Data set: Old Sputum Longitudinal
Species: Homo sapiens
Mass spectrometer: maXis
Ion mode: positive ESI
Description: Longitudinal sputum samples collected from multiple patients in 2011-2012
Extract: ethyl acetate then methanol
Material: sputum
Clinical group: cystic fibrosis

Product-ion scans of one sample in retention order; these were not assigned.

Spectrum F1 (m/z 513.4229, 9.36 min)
59.0021;21 / 109.0590;68 / 181.0447;100 / 183.0487;19 / 185.0894;19 / 199.0556;43 / 214.0829;19 / 256.2576;31 / 313.1828;28 / 491.0561;22

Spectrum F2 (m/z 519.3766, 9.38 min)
190.1175;24 / 191.1012;24 / 250.1386;93 / 251.1405;20 / 278.1364;30 / 295.1156;16 / 296.1483;19 / 407.2392;100 / 408.2469;18 / 408.2678;17

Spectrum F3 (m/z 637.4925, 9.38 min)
307.2091;26 / 335.1953;48 / 353.2024;67 / 381.2734;43 / 423.2842;42 / 441.2908;31 / 465.3288;100 / 577.4521;78 / 578.4554;26 / 635.4549;29

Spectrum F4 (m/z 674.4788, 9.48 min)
184.0701;100 / 237.0683;27 / 239.0862;86 / 240.0968;36 / 279.0825;54 / 297.0917;48 / 320.1551;48 / 335.2206;50 / 353.1522;34 / 391.2831;33

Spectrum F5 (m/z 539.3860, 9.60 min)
123.1143;15 / 231.0945;14 / 233.1527;16 / 256.2590;33 / 263.1937;17 / 284.2907;32 / 299.1613;75 / 300.1562;23 / 311.2875;15 / 313.1784;100

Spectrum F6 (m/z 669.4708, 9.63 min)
173.0782;16 / 251.0868;39 / 269.1010;100 / 294.1296;32 / 308.1455;40 / 311.1109;14 / 325.1603;75 / 367.1778;14 / 368.2069;14 / 610.4683;31

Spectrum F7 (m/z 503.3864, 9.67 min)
104.9934;76 / 125.0556;27 / 169.0454;57 / 278.1331;26 / 336.1402;18 / 372.2476;48 / 390.2588;100 / 391.2658;36 / 392.2685;32 / 503.3841;48

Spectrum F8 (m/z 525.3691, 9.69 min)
127.1423;25 / 133.0835;26 / 161.0536;36 / 165.1561;24 / 167.0716;31 / 179.0623;62 / 207.0574;63 / 225.0702;100 / 253.1746;24 / 313.1836;33

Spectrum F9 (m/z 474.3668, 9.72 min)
129.0768;33 / 160.1058;69 / 181.2097;37 / 185.0869;42 / 288.2267;65 / 316.2214;49 / 334.3590;30 / 341.2591;32 / 362.2299;100 / 363.2365;75

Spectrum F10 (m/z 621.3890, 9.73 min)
181.0445;41 / 200.1438;27 / 253.0668;38 / 302.1283;22 / 345.2178;20 / 434.8550;23 / 491.3388;22 / 559.3844;23 / 618.4884;22 / 619.4161;100

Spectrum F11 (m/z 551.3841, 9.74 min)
109.0940;16 / 120.9894;28 / 122.9842;14 / 226.1788;16 / 254.0713;14 / 311.1623;63 / 312.1678;14 / 313.1768;100 / 313.2254;13 / 314.1811;24

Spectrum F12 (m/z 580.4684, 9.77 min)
192.1318;25 / 207.0580;65 / 225.0721;75 / 236.1233;26 / 238.1463;14 / 262.1053;42 / 263.1089;16 / 264.1190;100 / 265.1226;32 / 281.1305;25
